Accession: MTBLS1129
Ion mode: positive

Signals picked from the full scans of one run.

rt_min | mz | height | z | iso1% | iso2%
11.51 | 247.894 | 4.3e3 | - | - | -
11.53 | 279.907 | 3.9e3 | - | - | -
11.54 | 220.169 | 4.9e3 | - | - | -
11.55 | 232.927 | 6.4e3 | - | - | -
11.55 | 248.897 | 3.6e3 | - | - | -
11.56 | 241.979 | 3.8e3 | - | - | -
11.56 | 218.977 | 4.6e3 | - | - | -
11.57 | 261.898 | 3.6e3 | - | - | -
11.57 | 126.990 | 4.2e3 | - | - | -
11.58 | 257.979 | 5.4e3 | - | - | -
11.60 | 272.933 | 4.2e3 | - | - | -
11.61 | 218.974 | 4.4e3 | - | - | -
11.61 | 232.930 | 6.0e3 | - | - | -
11.62 | 237.074 | 4.8e3 | - | - | -
11.63 | 260.922 | 3.9e3 | - | - | -
11.63 | 255.942 | 9.7e3 | - | - | -
11.66 | 232.927 | 5.7e3 | - | - | -
11.67 | 257.975 | 5.7e3 | - | - | -
11.69 | 230.893 | 9.6e3 | - | - | -
11.69 | 236.939 | 6.6e3 | - | - | -
11.71 | 219.899 | 4.1e3 | - | - | -
11.72 | 257.979 | 6.2e3 | - | - | -
11.73 | 145.000 | 4.0e3 | - | - | -
11.74 | 230.889 | 9.2e3 | - | - | -
11.74 | 232.930 | 6.0e3 | - | - | -
11.74 | 261.898 | 3.9e3 | - | - | -
11.76 | 218.974 | 4.4e3 | - | - | -
11.76 | 220.166 | 4.3e3 | - | - | -
11.77 | 231.907 | 5.2e3 | - | - | -
11.78 | 279.907 | 3.7e3 | - | - | -
11.78 | 177.949 | 8.7e3 | - | - | -
11.78 | 257.975 | 6.7e3 | - | - | -
11.78 | 357.078 | 3.6e3 | - | - | -
11.79 | 220.023 | 6.0e3 | - | - | -
11.80 | 279.092 | 5.5e3 | 1 | 22 | -
11.81 | 271.920 | 7.2e3 | - | - | -
11.81 | 272.933 | 4.3e3 | - | - | -
11.81 | 145.003 | 3.9e3 | - | - | -
11.81 | 137.990 | 4.5e3 | - | - | -
11.82 | 145.002 | 3.9e3 | - | - | -
11.83 | 279.907 | 3.9e3 | - | - | -
11.83 | 239.969 | 3.5e3 | - | - | -
11.84 | 257.979 | 6.8e3 | - | - | -
11.84 | 236.939 | 6.9e3 | - | - | -
11.85 | 237.074 | 5.0e3 | - | - | -
11.85 | 220.166 | 4.6e3 | - | - | -
11.85 | 255.942 | 8.5e3 | - | - | -
11.85 | 220.169 | 4.4e3 | - | - | -
11.85 | 112.979 | 4.0e3 | - | - | -
11.87 | 261.898 | 3.6e3 | - | - | -
11.89 | 237.077 | 4.4e3 | - | - | -
11.89 | 219.899 | 3.7e3 | - | - | -
11.89 | 272.936 | 4.0e3 | - | - | -
11.91 | 232.927 | 6.4e3 | - | - | -
11.91 | 126.994 | 4.1e3 | - | - | -
11.93 | 255.945 | 9.0e3 | - | - | -
11.95 | 220.166 | 4.6e3 | - | - | -
